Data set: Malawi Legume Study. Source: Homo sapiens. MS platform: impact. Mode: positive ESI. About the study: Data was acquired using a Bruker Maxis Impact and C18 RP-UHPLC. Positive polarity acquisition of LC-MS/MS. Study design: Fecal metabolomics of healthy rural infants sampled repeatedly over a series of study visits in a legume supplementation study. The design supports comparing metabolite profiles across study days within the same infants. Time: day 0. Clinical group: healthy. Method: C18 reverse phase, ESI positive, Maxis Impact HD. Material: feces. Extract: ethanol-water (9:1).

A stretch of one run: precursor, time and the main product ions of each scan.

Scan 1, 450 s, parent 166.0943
strong (>30%): 124.087
medium (5-30%): 150.071 149.074 148.088 125.076 107.061 84.961 84.042 83.061

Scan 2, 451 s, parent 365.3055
strong (>30%): 365.301
medium (5-30%): 363.284 308.150 294.939 271.024 255.896 253.221 236.138 184.206 184.070 161.149 125.024

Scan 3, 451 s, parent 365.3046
strong (>30%): 365.302
medium (5-30%): 363.287 363.174 351.334 336.797 306.131 277.141 225.079 223.153 184.075 177.090 158.959 154.055 144.001 137.130 105.003

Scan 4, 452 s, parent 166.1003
strong (>30%): 166.099 124.087
medium (5-30%): 149.072 136.098 125.093 125.069 124.065 107.059
weak (<5%): 149.108 121.970

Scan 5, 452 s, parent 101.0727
strong (>30%): 101.071
medium (5-30%): 83.084

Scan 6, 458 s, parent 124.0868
strong (>30%): 124.088
weak (<5%): 83.062

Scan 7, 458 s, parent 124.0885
strong (>30%): 124.088
weak (<5%): 113.969 107.059 84.083 84.040 83.061

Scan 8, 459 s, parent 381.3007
strong (>30%): 381.304
medium (5-30%): 379.335 379.240 379.219 379.182 366.362 347.936 339.162 338.347 338.077 325.738 295.971 295.176 229.062 212.036 209.079 184.217 184.073 183.061 147.117 139.116 128.954 125.095 124.087 123.079 87.043

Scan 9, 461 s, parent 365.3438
strong (>30%): 363.175 357.719 307.109 269.052 201.010 193.024 184.890 168.042 150.025 137.098 109.102
medium (5-30%): 247.101 239.263 211.092 199.000 184.994 184.075

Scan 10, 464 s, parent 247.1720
strong (>30%): 125.090 124.087
medium (5-30%): 247.169 221.156 171.999 164.118 149.088 144.024 133.105 124.039 115.114 89.025
weak (<5%): 228.237

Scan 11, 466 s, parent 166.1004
strong (>30%): 166.100 124.087
medium (5-30%): 150.073 148.087 127.050 125.092 84.046
weak (<5%): 149.068 148.117 138.138 126.005 125.075 125.057 124.053 123.082

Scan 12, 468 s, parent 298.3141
strong (>30%): 298.313
medium (5-30%): 265.057 256.266 255.147 228.240 214.102 213.945 213.117 209.133 186.886 162.894 102.094

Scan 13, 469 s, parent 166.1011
strong (>30%): 166.098 124.086
medium (5-30%): 125.090 125.073
weak (<5%): 150.066 149.094 124.048 82.025

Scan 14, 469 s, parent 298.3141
strong (>30%): 298.313
medium (5-30%): 296.197 279.241 256.274 186.022 184.895 175.091 143.107 111.115 104.010 84.088
weak (<5%): 279.193 275.260 252.077 219.067 125.135 115.076 95.046

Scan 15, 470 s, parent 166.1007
strong (>30%): 166.100 124.088
medium (5-30%): 148.087 125.087 125.073
weak (<5%): 150.067 149.082 148.059 98.072 85.026 84.960 84.047

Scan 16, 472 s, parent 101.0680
strong (>30%): 83.085

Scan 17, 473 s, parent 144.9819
strong (>30%): 144.983 121.968
medium (5-30%): 131.964 123.966 104.045 102.076 85.042
weak (<5%): 102.958

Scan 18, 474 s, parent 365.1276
strong (>30%): 363.219 348.130 305.102 301.870 264.271 238.896 226.953 193.122 184.026 177.095 158.012 109.007 90.979 89.060

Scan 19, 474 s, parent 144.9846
strong (>30%): 121.967
medium (5-30%): 144.984 131.961 129.031 104.046 85.038
weak (<5%): 122.970 99.043

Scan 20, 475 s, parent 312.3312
strong (>30%): 312.329
medium (5-30%): 295.193 271.292 270.290 188.121 180.910 150.069 149.063 147.095 109.065 88.076
weak (<5%): 310.314 277.755 270.233 255.054 212.064 210.095 169.041 168.063

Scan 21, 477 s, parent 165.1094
strong (>30%): 124.088
medium (5-30%): 148.087 142.011 125.093 123.091 121.077 107.063 83.064
weak (<5%): 126.061 125.073 123.991

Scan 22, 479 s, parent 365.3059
strong (>30%): 363.175 337.313 305.216 291.109 277.179 265.134 264.265 252.869 227.962 226.954 184.889 184.076 176.972 176.097 158.963 119.064 90.980 88.045

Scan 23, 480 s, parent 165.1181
strong (>30%): 165.116 124.089
medium (5-30%): 148.086 125.087 123.093 117.981 107.062 84.046
weak (<5%): 147.044

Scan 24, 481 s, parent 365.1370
strong (>30%): 365.139
medium (5-30%): 363.174 349.324 345.195 259.152 225.114 199.029 184.892 149.028 123.044 90.977
weak (<5%): 348.944 275.142 226.951

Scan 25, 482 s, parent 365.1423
strong (>30%): 365.139
medium (5-30%): 336.902 177.093 81.073
weak (<5%): 363.181 363.107 362.987 338.895 324.160 291.120 218.092 185.070 177.019 168.973 140.101 135.063

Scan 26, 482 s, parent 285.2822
strong (>30%): 285.284
medium (5-30%): 257.213 252.912 248.999 247.233 245.148 225.104 223.215 220.199 216.929 202.112 191.141 177.159 173.162 158.961 141.096 139.114 131.102 121.095 119.085 109.101 103.080 97.102 97.065 89.059 85.101 85.087 83.087

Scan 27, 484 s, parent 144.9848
strong (>30%): 144.984 121.967
medium (5-30%): 131.962 104.045 85.039
weak (<5%): 123.973 122.971 105.958 87.049

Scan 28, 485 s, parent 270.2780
strong (>30%): 270.282
weak (<5%): 264.981 255.122 230.144 230.110 226.222 205.092 197.072 172.086 152.009 123.083 111.116 85.103

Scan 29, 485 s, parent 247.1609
strong (>30%): 124.089
medium (5-30%): 245.145 179.122 166.116 165.986 165.165 165.121 164.157 148.084 125.087
weak (<5%): 217.110 206.135 194.090 190.986 189.114 188.979 109.079

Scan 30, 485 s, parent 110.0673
strong (>30%): 106.016 97.010 88.007
medium (5-30%): 106.976 100.952

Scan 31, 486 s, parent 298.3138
strong (>30%): 298.314
weak (<5%): 282.165 282.005 281.269 277.248 238.021 200.210 184.891 182.904 180.143 163.001 100.076

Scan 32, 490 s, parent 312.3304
strong (>30%): 312.331
medium (5-30%): 310.140 297.244 271.290 270.284 268.149 253.030 252.151 245.109 239.146 235.231 195.098 190.097 184.893 173.074 168.038 151.015 149.079 149.052 107.968 105.034
weak (<5%): 185.889 87.979

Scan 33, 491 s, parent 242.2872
strong (>30%): 242.288
medium (5-30%): 226.188 185.117 140.962 121.075 81.075

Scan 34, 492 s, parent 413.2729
strong (>30%): 413.274
medium (5-30%): 393.359 373.166 369.234 313.274 302.153 301.163 296.837 285.162 283.118 274.261 191.178 179.147 179.068 169.036 140.958 135.118 130.096 128.954 110.981 96.924 94.950 80.949
weak (<5%): 397.297 221.984 207.129

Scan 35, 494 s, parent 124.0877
strong (>30%): 124.088
weak (<5%): 83.061

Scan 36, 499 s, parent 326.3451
strong (>30%): 326.349
medium (5-30%): 324.321 324.259 324.197 314.134 309.122 287.915 284.303 279.182 278.984 261.899 246.038 240.096 207.048 198.162 190.974 180.879 163.081 158.964 152.005 151.113 137.060 124.016 123.042 90.976

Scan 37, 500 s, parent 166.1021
strong (>30%): 166.099 124.087
medium (5-30%): 125.071
weak (<5%): 150.070 148.085 125.089 84.044

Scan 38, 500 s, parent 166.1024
strong (>30%): 166.101 124.088
medium (5-30%): 125.070 107.060 83.060
weak (<5%): 164.186 149.074 148.093 126.071 125.089 84.045

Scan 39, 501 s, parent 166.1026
strong (>30%): 166.100 124.089
medium (5-30%): 148.088
weak (<5%): 150.067 149.092 149.064 126.103 125.092 125.070 115.965 84.048 83.063 81.046

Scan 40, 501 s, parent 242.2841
strong (>30%): 225.114 175.954 174.976 165.091 109.070

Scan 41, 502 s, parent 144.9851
strong (>30%): 144.983 121.967
medium (5-30%): 131.963 123.969 104.046
weak (<5%): 127.037 119.978 105.952

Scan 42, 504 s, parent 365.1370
strong (>30%): 365.141
medium (5-30%): 363.202 320.870 298.893 263.117 252.875 247.070 243.096 226.953 184.893 158.965 158.937 115.036 90.977 80.952
weak (<5%): 363.085 348.153 347.311 342.995 320.256 307.161 264.267 230.957 165.034 162.012 95.078 87.047

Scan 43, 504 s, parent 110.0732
strong (>30%): 110.073 106.016 97.011 79.000
medium (5-30%): 88.007

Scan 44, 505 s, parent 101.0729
strong (>30%): 101.071
medium (5-30%): 83.089
weak (<5%): 91.965

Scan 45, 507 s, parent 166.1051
strong (>30%): 124.089
medium (5-30%): 148.084 140.087 125.075 84.045
weak (<5%): 151.015 149.093 97.075 83.067

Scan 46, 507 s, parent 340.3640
strong (>30%): 340.365
medium (5-30%): 338.118 329.102 256.272 240.275 170.030 163.082 159.081 88.077
weak (<5%): 338.352 333.313 268.269 265.254 242.850 240.152 220.035 205.169 186.021 165.170 121.065 87.981 80.948

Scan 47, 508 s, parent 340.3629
strong (>30%): 340.363
medium (5-30%): 338.110
weak (<5%): 338.350 338.066 321.324 311.882 299.150 295.896 284.819 281.109 268.246 265.106 240.151 228.068 216.119 214.099 213.069 203.145 196.071 163.072 146.023 138.069 137.022 125.096 88.076 83.008 81.074

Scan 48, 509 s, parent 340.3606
strong (>30%): 340.361
medium (5-30%): 338.111
weak (<5%): 338.336 335.285 334.677 321.320 313.047 303.109 302.140 284.819 268.983 229.233 228.892 202.092 190.907 183.032 174.943 167.107 162.912 159.083 157.141 155.141 150.927 101.089 88.078 88.048 85.101 80.949

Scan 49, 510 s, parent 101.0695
strong (>30%): 101.071
weak (<5%): 98.007 97.014 83.084

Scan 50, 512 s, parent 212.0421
strong (>30%): 197.073 195.018 190.094 184.087 153.089 152.004 150.044 137.059

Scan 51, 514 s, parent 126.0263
strong (>30%): 84.046
medium (5-30%): 126.027 83.060
